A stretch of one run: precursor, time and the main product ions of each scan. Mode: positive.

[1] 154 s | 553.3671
#Peak m/z,I(rel)
496.275,92
440.189,84
378.670,101
360.214,84
344.182,137
342.147,98
327.219,151
326.213,999
313.170,106
303.044,90
267.146,90
251.150,84
231.158,112
230.138,87
229.157,949
212.107,145
211.146,190
200.149,221
199.085,92
183.156,81
86.097,87
70.073,98

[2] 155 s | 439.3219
#Peak m/z,I(rel)
327.213,30
326.213,161
324.232,77
230.160,37
229.160,336
212.149,102
211.148,904
185.160,24
184.156,124
183.153,999
167.160,22
126.057,27
116.076,151
98.062,29
86.100,106
70.069,119

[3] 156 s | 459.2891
#Peak m/z,I(rel)
433.289,65
416.198,65
364.227,165
361.201,140
360.195,970
318.142,59
298.754,82
294.196,67
264.142,134
263.144,999
254.139,63
251.136,96
216.128,61
212.154,59
202.118,65
197.127,241
169.140,190
157.109,59
141.097,71
126.055,63
115.087,57
70.069,103

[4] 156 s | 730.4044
#Peak m/z,I(rel)
489.285,52
488.289,126
459.203,71
392.237,26
391.224,73
373.234,26
341.146,54
340.137,181
257.095,47
245.165,120
244.170,999
243.076,20
227.147,29
226.157,135
219.137,21
218.139,22
217.137,178
167.088,43
147.117,83
129.104,140
70.069,66

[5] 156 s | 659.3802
#Peak m/z,I(rel)
657.352,80
633.060,121
589.305,112
537.291,85
491.252,98
413.226,112
345.186,190
344.185,999
326.172,146
316.172,112
304.150,75
298.155,91
274.098,85
245.124,80
229.148,85
227.108,311
217.132,80
199.111,398
183.104,73
169.101,343
141.080,91
120.089,144

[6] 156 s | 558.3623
#Peak m/z,I(rel)
493.029,74
415.159,76
361.202,174
360.194,999
358.202,84
344.176,150
342.702,97
327.217,82
294.177,92
284.140,84
265.149,84
263.142,812
249.103,87
231.095,79
228.154,103
199.148,84
195.115,89
183.147,97
171.144,76
167.123,76
166.087,145
132.106,95

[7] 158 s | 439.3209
#Peak m/z,I(rel)
326.211,261
324.233,111
255.183,48
230.166,24
229.158,454
212.149,103
211.149,993
184.160,100
183.153,999
167.159,22
165.144,24
126.060,40
116.074,103
114.091,21
98.063,32
86.099,141
71.071,20
70.069,183

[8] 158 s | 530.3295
#Peak m/z,I(rel)
484.294,47
384.234,145
383.230,274
337.229,69
316.167,44
302.152,76
287.185,41
286.179,233
284.144,64
274.148,40
245.131,71
240.181,47
230.156,69
229.159,999
217.132,159
183.152,70
156.081,67
155.086,461
127.088,194
120.088,84
84.049,40
70.072,52

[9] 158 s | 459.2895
#Peak m/z,I(rel)
363.215,56
362.204,97
361.198,127
360.193,587
311.244,61
309.123,61
302.169,52
295.162,71
264.142,71
263.144,999
251.140,59
213.131,76
204.008,54
197.134,116
195.114,80
170.137,50
169.136,200
167.157,45
126.052,56
120.092,50
110.076,45
70.063,59

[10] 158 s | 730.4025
#Peak m/z,I(rel)
694.465,145
522.618,125
490.274,125
473.400,78
457.898,67
439.293,143
434.246,78
405.168,70
340.125,106
337.214,83
306.093,91
292.093,67
254.109,80
245.139,117
244.170,999
226.158,345
218.129,70
217.134,210
183.156,93
167.087,104
129.109,88
70.070,161

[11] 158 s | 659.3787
#Peak m/z,I(rel)
588.295,44
542.266,59
492.253,44
491.251,204
345.186,136
344.186,999
326.178,67
316.168,264
298.163,51
247.132,120
245.131,109
230.121,47
229.121,197
228.110,56
227.109,289
217.142,44
200.109,52
199.111,151
169.102,349
141.106,130
120.087,41
70.072,48

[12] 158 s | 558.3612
#Peak m/z,I(rel)
431.169,34
426.655,30
361.197,130
360.195,999
360.087,40
340.323,38
316.190,40
272.097,29
264.145,127
263.143,813
230.163,32
227.090,50
213.124,53
202.128,35
199.142,35
197.136,46
195.116,44
171.154,113
167.118,46
166.087,40
126.062,39
70.066,48

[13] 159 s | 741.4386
#Peak m/z,I(rel)
595.334,105
594.328,204
513.284,109
512.290,699
485.300,155
484.296,695
399.197,105
365.219,569
337.227,220
302.155,306
285.190,126
252.140,220
245.128,201
244.141,113
240.173,298
233.140,128
230.117,999
217.143,327
183.148,290
155.085,134
133.060,101
127.092,149

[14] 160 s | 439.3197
#Peak m/z,I(rel)
394.106,30
342.242,35
327.207,51
326.211,265
325.236,41
324.237,76
306.225,75
296.149,36
239.766,34
229.161,268
215.124,29
212.153,257
211.148,985
184.157,110
183.153,999
178.127,30
155.150,44
126.061,65
116.076,171
98.065,52
86.096,64
70.070,140

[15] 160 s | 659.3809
#Peak m/z,I(rel)
588.303,32
542.269,38
492.261,26
491.255,104
413.219,50
374.169,30
346.195,32
345.190,140
344.186,999
326.179,46
316.169,112
298.160,70
247.133,72
245.131,75
229.122,138
228.105,31
227.108,396
218.138,28
217.137,58
199.111,192
169.101,288
141.107,119

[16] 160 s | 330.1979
#Peak m/z,I(rel)
326.162,93
316.159,91
299.157,118
298.157,349
270.158,203
247.106,99
245.133,555
225.122,217
217.134,494
199.112,230
193.113,115
170.107,91
169.098,999
152.089,118
151.091,211
142.108,102
141.106,296
120.087,261
116.081,112
72.085,115
71.071,102
70.065,162

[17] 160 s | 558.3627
#Peak m/z,I(rel)
362.195,30
361.197,135
360.195,999
296.205,22
264.148,85
263.143,773
229.154,23
199.143,41
195.116,74
171.152,71
167.121,24
166.092,34
70.068,28

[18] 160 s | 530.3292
#Peak m/z,I(rel)
420.214,38
417.500,50
383.236,125
381.653,36
376.233,50
365.222,34
302.155,88
286.180,157
284.147,82
282.102,37
274.159,73
245.127,109
231.168,39
230.162,172
229.158,999
217.137,52
195.112,41
184.149,37
155.085,318
137.068,51
127.091,185
120.085,186

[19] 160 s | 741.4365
#Peak m/z,I(rel)
627.332,127
594.331,400
513.293,177
512.293,744
485.305,174
484.290,747
393.727,116
365.219,449
344.183,136
338.233,116
337.231,255
302.159,214
284.154,258
268.174,125
252.135,139
245.127,197
240.176,223
231.128,151
230.117,999
217.135,313
183.152,200
120.085,209

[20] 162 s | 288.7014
#Peak m/z,I(rel)
269.255,59
233.150,44
223.159,339
213.111,41
206.136,67
203.144,37
202.109,44
185.067,37
178.136,638
155.095,38
147.057,45
138.070,42
120.062,49
117.079,37
116.080,107
112.085,42
111.080,64
110.076,999
93.049,40
86.099,66
83.067,42
70.071,75

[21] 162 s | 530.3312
#Peak m/z,I(rel)
399.200,39
394.208,38
383.231,135
372.232,42
346.168,38
342.867,46
302.153,48
301.150,37
286.183,202
284.135,61
268.105,41
256.152,41
245.129,49
240.181,60
230.163,117
229.160,999
227.125,47
217.137,148
156.082,94
155.086,407
127.090,106
120.086,138

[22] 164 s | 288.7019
#Peak m/z,I(rel)
275.197,54
252.161,49
251.157,255
233.140,61
224.158,121
223.159,785
206.131,57
193.131,72
179.132,52
178.139,708
166.062,58
160.080,54
149.113,60
117.079,42
116.075,211
111.142,45
111.080,128
110.075,999
95.065,52
93.046,46
72.085,52
70.066,160

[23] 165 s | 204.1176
#Peak m/z,I(rel)
202.122,310
176.066,82
175.064,57
172.083,79
160.071,79
159.074,999
158.062,52
154.065,73
146.062,79
144.065,60
132.092,60
130.058,106
123.057,54

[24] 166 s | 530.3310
#Peak m/z,I(rel)
394.208,29
384.224,28
383.232,58
376.226,28
302.153,44
287.187,37
286.181,123
284.147,94
274.159,28
245.133,70
233.091,26
230.160,221
229.160,999
218.141,27
217.135,140
183.146,40
156.092,35
155.085,372
127.090,184
121.091,29
120.084,73
70.071,48

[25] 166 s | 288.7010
#Peak m/z,I(rel)
252.155,53
251.152,206
224.161,133
223.160,746
206.133,135
183.147,141
178.136,749
172.079,43
167.066,68
162.118,41
138.066,43
123.121,54
117.079,51
116.075,259
111.086,73
110.076,999
95.064,208
93.050,156
87.109,45
86.101,74
83.065,74
70.072,53

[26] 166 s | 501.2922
#Peak m/z,I(rel)
366.230,188
365.217,215
338.228,225
337.223,559
301.190,151
268.163,193
261.123,469
252.141,291
246.125,175
245.129,233
240.171,326
233.133,480
230.117,999
229.101,710
214.108,172
213.091,352
211.154,159
183.153,522
155.083,363
136.076,178
127.092,172
70.067,262

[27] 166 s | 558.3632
#Peak m/z,I(rel)
507.486,60
461.191,44
457.257,41
418.217,50
408.214,43
361.197,84
360.197,999
342.183,63
341.193,54
316.144,39
297.214,58
265.144,52
264.156,84
263.141,920
245.126,43
235.140,57
214.146,50
199.148,104
195.118,60
171.152,156
169.099,44
153.101,52

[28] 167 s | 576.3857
#Peak m/z,I(rel)
574.269,86
461.296,81
434.325,81
376.231,81
328.226,91
327.214,112
326.213,300
324.231,95
317.097,88
251.155,722
236.118,76
231.110,102
229.155,188
224.165,129
223.162,999
212.150,181
211.147,608
184.149,95
183.151,279
178.133,203
116.074,179
110.074,198

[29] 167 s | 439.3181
#Peak m/z,I(rel)
395.221,116
343.186,121
327.216,278
326.212,611
325.150,77
311.143,85
302.157,85
301.216,74
286.121,107
261.126,69
230.161,88
229.159,999
211.150,242
201.123,77
184.167,74
183.140,157
165.117,69
140.145,157
126.049,102
106.054,74
87.109,77
70.065,91

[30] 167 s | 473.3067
#Peak m/z,I(rel)
443.177,93
437.173,72
414.276,65
376.241,68
348.140,82
299.107,63
248.058,65
247.036,63
246.075,79
230.162,109
229.159,999
218.138,63
217.135,249
215.154,65
212.126,68
201.150,56
183.150,105
171.086,68
147.119,86
120.085,135
98.058,79
71.071,63

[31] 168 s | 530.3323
#Peak m/z,I(rel)
376.225,21
302.154,37
284.142,94
274.160,27
245.136,26
230.162,105
229.159,999
217.140,38
183.150,31
156.091,27
155.085,304
127.091,228
120.083,35
70.070,53

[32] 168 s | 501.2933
#Peak m/z,I(rel)
415.198,75
399.214,76
365.224,134
337.229,256
329.188,90
318.152,98
301.193,133
261.127,269
252.137,87
245.131,138
240.185,95
239.135,76
233.129,176
230.117,999
217.137,205
213.091,220
212.113,83
183.155,277
156.094,79
155.086,252
136.081,111
70.070,163

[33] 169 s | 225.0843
#Peak m/z,I(rel)
219.241,49
209.074,52
208.065,59
207.059,555
197.069,118
181.078,59
180.980,62
180.064,513
179.063,999
172.063,104
171.052,79
170.062,84
168.073,47
153.054,67
152.048,138
125.045,52

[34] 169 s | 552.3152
#Peak m/z,I(rel)
507.744,127
480.988,131
439.198,859
421.181,147
392.135,171
373.959,135
343.151,115
342.149,521
340.123,127
338.209,127
326.217,167
297.137,219
296.136,223
284.065,115
247.116,127
229.157,999
217.132,119
211.146,259
207.124,115
188.071,115
168.089,123
138.055,131

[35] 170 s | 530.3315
#Peak m/z,I(rel)
302.151,44
284.142,81
274.158,36
230.160,114
229.159,999
217.139,26
183.151,23
155.085,330
128.095,21
127.091,230
120.085,60
70.069,41

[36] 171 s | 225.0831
#Peak m/z,I(rel)
225.082,180
209.065,50
207.061,999
196.092,55
182.079,68
181.077,50
180.064,329
179.064,817
171.061,78
170.070,81
153.053,60
152.056,128
95.083,57

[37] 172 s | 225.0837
#Peak m/z,I(rel)
208.061,25
207.059,220
197.070,48
196.092,108
182.079,29
181.087,61
180.067,135
179.064,999
170.054,42
162.907,23
153.051,49
152.049,65
130.041,47
101.959,25
95.052,38

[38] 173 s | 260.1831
#Peak m/z,I(rel)
242.161,490
186.064,490
185.085,436
183.101,781
176.066,854
175.070,999
165.013,472
160.072,418
159.073,381
151.096,381
147.069,381
146.069,399

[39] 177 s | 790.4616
#Peak m/z,I(rel)
562.270,168
531.302,63
530.299,181
505.242,90
408.191,76
399.198,63
390.185,100
384.236,214
383.232,999
360.208,63
287.184,214
286.182,434
261.125,118
245.135,113
233.132,322
230.163,75
229.159,819
217.132,76
155.084,105
136.081,198
120.089,111
86.101,70

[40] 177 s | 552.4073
#Peak m/z,I(rel)
532.251,37
494.135,34
458.403,56
418.191,36
414.692,46
397.201,47
360.148,50
343.269,34
337.237,42
330.169,34
324.228,113
322.191,36
298.182,39
288.141,53
230.152,132
229.158,999
223.137,49
213.056,39
212.153,44
211.149,421
183.150,185
86.101,40

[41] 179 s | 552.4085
#Peak m/z,I(rel)
518.226,36
491.206,31
488.215,32
422.315,33
413.927,55
354.881,51
342.240,82
325.237,43
324.234,135
245.186,34
244.139,30
230.160,75
229.160,999
225.122,42
212.152,101
211.149,385
199.175,49
183.150,368
145.062,35
136.077,42
98.065,39
70.075,34

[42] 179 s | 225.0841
#Peak m/z,I(rel)
212.052,33
209.065,30
208.062,106
207.059,353
197.073,69
196.200,32
196.093,59
181.077,69
180.065,69
179.062,999
171.061,22
170.062,21
168.081,22
154.049,26
153.052,37
152.051,87
149.993,28
129.047,26
128.050,36
127.056,20
120.043,32
105.052,24

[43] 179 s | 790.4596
#Peak m/z,I(rel)
627.343,93
530.298,141
409.188,80
408.199,175
391.185,64
390.188,74
384.230,197
383.232,999
337.224,90
287.197,55
286.180,476
262.128,59
261.127,169
245.131,53
233.130,317
230.161,123
229.160,668
217.138,122
155.082,249
126.060,64
120.083,107
70.067,58

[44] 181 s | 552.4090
#Peak m/z,I(rel)
544.229,36
439.281,36
342.238,82
337.214,42
331.182,39
324.233,136
309.212,42
306.227,78
296.226,44
230.164,121
229.158,999
212.140,46
211.148,704
185.102,41
184.155,41
183.151,328
177.150,35
147.080,49
98.065,54
86.100,136
84.084,41
70.069,78

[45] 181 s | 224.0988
#Peak m/z,I(rel)
208.061,85
207.059,401
197.077,69
181.081,57
180.065,199
179.063,999
171.061,24
170.066,24
153.045,69
152.053,86

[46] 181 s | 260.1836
#Peak m/z,I(rel)
240.141,198
212.926,150
190.096,130
189.069,294
188.080,137
186.098,233
183.070,219
182.062,178
176.066,233
175.068,999
172.083,137
162.054,246
160.072,171
159.071,541
147.065,171
130.063,157
100.874,144

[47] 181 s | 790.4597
#Peak m/z,I(rel)
565.277,97
530.299,99
514.229,92
459.536,97
425.799,84
413.369,99
408.184,127
384.230,102
383.231,999
290.125,94
286.180,221
270.161,76
261.126,183
245.136,122
234.138,84
233.138,193
230.163,175
229.159,841
156.089,94
155.090,99
120.085,76
70.067,92

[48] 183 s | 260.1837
#Peak m/z,I(rel)
248.862,117
242.161,162
206.034,140
200.112,201
189.078,134
188.065,262
186.086,179
185.102,128
184.080,112
176.066,246
175.068,999
174.058,145
173.084,335
159.071,525
147.065,117
146.065,307
118.061,179

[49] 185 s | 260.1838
#Peak m/z,I(rel)
258.159,193
246.755,159
242.155,448
203.035,165
201.114,159
200.103,152
188.073,606
186.092,200
176.074,165
175.066,999
159.076,434
158.062,165
147.072,641
146.059,221
145.072,221
144.042,159
129.069,172
98.065,200

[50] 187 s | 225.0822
#Peak m/z,I(rel)
210.098,29
209.064,32
208.064,65
207.059,243
197.072,83
181.083,25
180.068,156
179.064,999
178.036,75
171.065,74
170.063,46
159.081,26
158.070,32
153.051,55
152.052,87
150.036,36
147.057,39
137.008,41
128.050,45
125.045,35
120.050,153
118.949,32

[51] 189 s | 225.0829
#Peak m/z,I(rel)
208.065,87
207.166,25
207.058,254
206.031,30
198.079,52
197.074,88
181.079,61
180.067,277
179.066,999
179.000,32
178.038,94
171.053,55
170.054,33
159.073,29
154.049,66
153.051,66
152.051,114
128.050,40
122.055,39
120.050,52
109.029,55

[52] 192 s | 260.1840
#Peak m/z,I(rel)
258.163,89
226.128,106
189.087,77
188.078,236
187.058,138
186.095,203
185.085,85
177.074,142
176.071,272
175.065,999
162.057,175
160.084,158
159.069,301
158.062,366
130.073,162

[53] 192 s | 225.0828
#Peak m/z,I(rel)
223.032,29
208.066,92
207.062,345
197.075,38
180.067,205
179.064,999
171.055,44
170.078,31
159.065,42
153.055,51
152.059,70
150.032,23
120.050,26
102.036,41
101.959,29

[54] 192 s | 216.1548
#Peak m/z,I(rel)
181.821,75
179.098,57
173.081,90
172.071,70
160.073,212
159.070,999
131.075,72
130.055,52

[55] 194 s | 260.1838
#Peak m/z,I(rel)
258.154,138
242.160,122
214.127,85
198.093,106
189.079,317
188.078,556
187.075,89
186.093,207
183.069,106
176.074,93
175.069,999
173.084,106
162.061,260
159.065,325
158.061,349
147.072,682
146.060,126
131.075,89
120.049,134
116.053,85
110.076,102
83.064,89

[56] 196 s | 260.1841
#Peak m/z,I(rel)
258.153,136
202.100,63
200.120,68
190.087,70
188.072,190
186.096,149
184.104,89
176.853,57
176.063,154
175.065,999
172.077,102
159.072,235
158.069,81
155.094,57
148.079,91
147.069,151
146.064,180
130.070,136

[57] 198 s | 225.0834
#Peak m/z,I(rel)
208.062,125
207.060,356
197.074,65
180.067,145
179.065,999
171.061,39
159.071,22
154.046,21
153.049,20
152.053,93
129.047,24

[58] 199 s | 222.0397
#Peak m/z,I(rel)
207.058,732
197.078,57
195.067,62
181.074,57
179.064,999
171.064,88
170.062,62
167.099,76
164.955,54
153.045,52
152.050,215
130.048,57

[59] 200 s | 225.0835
#Peak m/z,I(rel)
208.064,56
207.059,365
197.074,65
180.066,144
179.064,999
171.059,26
170.064,32
153.050,32
152.052,99

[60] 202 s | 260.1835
#Peak m/z,I(rel)
258.164,121
228.145,78
212.114,84
198.100,75
189.075,225
188.068,285
186.083,109
184.080,167
176.071,285
175.066,999
173.084,92
172.085,153
162.059,170
161.073,78
160.077,89
159.072,737
158.063,207
147.070,291
146.067,130
144.050,72
130.066,144
75.031,101

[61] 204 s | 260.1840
#Peak m/z,I(rel)
258.158,91
242.160,62
214.129,62
189.078,95
188.074,151
186.095,284
184.080,58
176.071,246
175.066,999
172.078,163
168.089,62
162.057,157
161.062,66
160.075,81
159.071,552
158.063,213
154.064,60
147.069,282
146.064,147
130.068,157
129.061,64
104.050,62

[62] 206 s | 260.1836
#Peak m/z,I(rel)
243.167,101
202.087,77
201.078,52
198.106,54
189.077,121
188.076,202
186.092,497
176.071,191
175.066,999
174.063,54
172.077,220
168.098,52
162.059,99
159.071,601
158.061,160
155.071,56
147.073,265
146.063,245
143.080,58
116.054,74
104.055,59
93.055,58

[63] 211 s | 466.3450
#Peak m/z,I(rel)
455.024,117
413.306,169
412.286,999
356.263,117
338.251,178
337.255,672
319.242,500
318.210,122
241.201,241
239.179,105
229.160,147
227.162,189
213.169,300
212.154,117
210.132,117
209.136,361
199.141,133
177.159,103
171.119,117
159.115,103
157.102,150
133.102,114

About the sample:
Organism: Pseudomonas aeruginosa
Mass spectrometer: microTOF LC
Strain: PA14
Genotype: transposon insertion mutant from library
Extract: ethyl acetate/methanol
Data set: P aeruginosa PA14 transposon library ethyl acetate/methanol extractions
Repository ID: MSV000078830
